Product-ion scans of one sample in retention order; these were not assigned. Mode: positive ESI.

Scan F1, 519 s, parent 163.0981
54.0347 / 937
81.0455 / 738
82.0533 / 44
95.0610 / 121
97.0768 / 48
120.0563 / 41
121.0643 / 85
121.0766 / 66
122.0718 / 1000
123.0795 / 67
136.0873 / 467
140.0822 / 52
146.0719 / 42
163.0983 / 958

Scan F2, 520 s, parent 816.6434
57.0709 / 346
69.0708 / 63
71.0865 / 288
73.0658 / 105
83.0866 / 54
85.1021 / 218
87.0449 / 124
89.0606 / 1000
97.1021 / 69
117.0922 / 43
133.0867 / 232
536.2751 / 55
537.2794 / 50

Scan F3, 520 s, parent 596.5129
57.0709 / 307
69.0710 / 44
71.0865 / 290
73.0658 / 66
83.0866 / 44
85.1021 / 221
87.0449 / 48
89.0606 / 1000
97.1023 / 51
133.0867 / 259

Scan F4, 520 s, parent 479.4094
57.0709 / 91
71.0866 / 64
89.0604 / 367
95.0866 / 67
98.8838 / 45
133.0862 / 71
157.8995 / 41
237.8820 / 54
273.1404 / 48
311.2960 / 216
379.7125 / 49
479.4111 / 1000

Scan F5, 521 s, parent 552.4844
57.0707 / 328
63.9952 / 83
69.0707 / 47
71.0863 / 273
73.0657 / 57
85.1020 / 189
89.0604 / 1000
97.1020 / 45
133.0864 / 217

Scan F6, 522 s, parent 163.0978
54.0346 / 969
81.0452 / 728
82.0532 / 43
95.0607 / 119
97.0763 / 43
107.0858 / 48
121.0639 / 88
121.0761 / 68
122.0715 / 1000
123.0802 / 72
136.0869 / 482
140.0819 / 55
146.0714 / 57
163.0977 / 996

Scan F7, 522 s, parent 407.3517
57.0706 / 202
69.0705 / 307
71.0862 / 196
81.0704 / 279
83.0860 / 265
85.1017 / 118
95.0859 / 313
97.1015 / 175
99.0444 / 943
109.1014 / 194
125.0598 / 1000
137.0596 / 113
141.0546 / 132
175.1115 / 107

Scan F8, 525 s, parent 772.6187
57.0710 / 292
69.0708 / 40
71.0866 / 316
73.0659 / 88
83.0866 / 40
85.1023 / 180
87.0451 / 102
89.0608 / 1000
97.1020 / 59
133.0868 / 234

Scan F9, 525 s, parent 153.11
59.0616 / 108
68.0507 / 163
70.0664 / 235
71.0616 / 100
83.0616 / 87
85.0772 / 208
95.0616 / 402
97.0772 / 100
109.0773 / 178
110.0725 / 299
111.0810 / 181
111.0928 / 413
112.0883 / 1000
136.0880 / 631

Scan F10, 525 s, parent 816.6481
57.0711 / 304
69.0711 / 49
71.0867 / 320
73.0660 / 110
83.0867 / 44
85.1024 / 181
87.0454 / 99
89.0609 / 1000
97.1023 / 59
117.0920 / 52
133.0870 / 242
311.2968 / 44

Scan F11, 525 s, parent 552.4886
57.0711 / 307
69.0709 / 54
71.0867 / 269
73.0659 / 56
83.0867 / 53
85.1024 / 167
87.0452 / 43
89.0609 / 1000
97.1024 / 62
133.0870 / 198

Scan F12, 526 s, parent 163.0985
54.0347 / 851
81.0454 / 676
82.0532 / 38
95.0610 / 125
97.0766 / 42
113.9641 / 48
121.0639 / 90
121.0765 / 72
122.0717 / 898
123.0793 / 73
136.0872 / 432
140.0822 / 53
146.0717 / 40
163.0981 / 1000

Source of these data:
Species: Euphorbiaceae
MS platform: Q-Exactive Plus
Preparation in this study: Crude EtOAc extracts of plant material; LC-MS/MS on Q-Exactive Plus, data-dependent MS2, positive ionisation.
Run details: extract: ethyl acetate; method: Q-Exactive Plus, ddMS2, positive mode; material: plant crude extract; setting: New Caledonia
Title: New Caledonian Euphorbiaceae part2
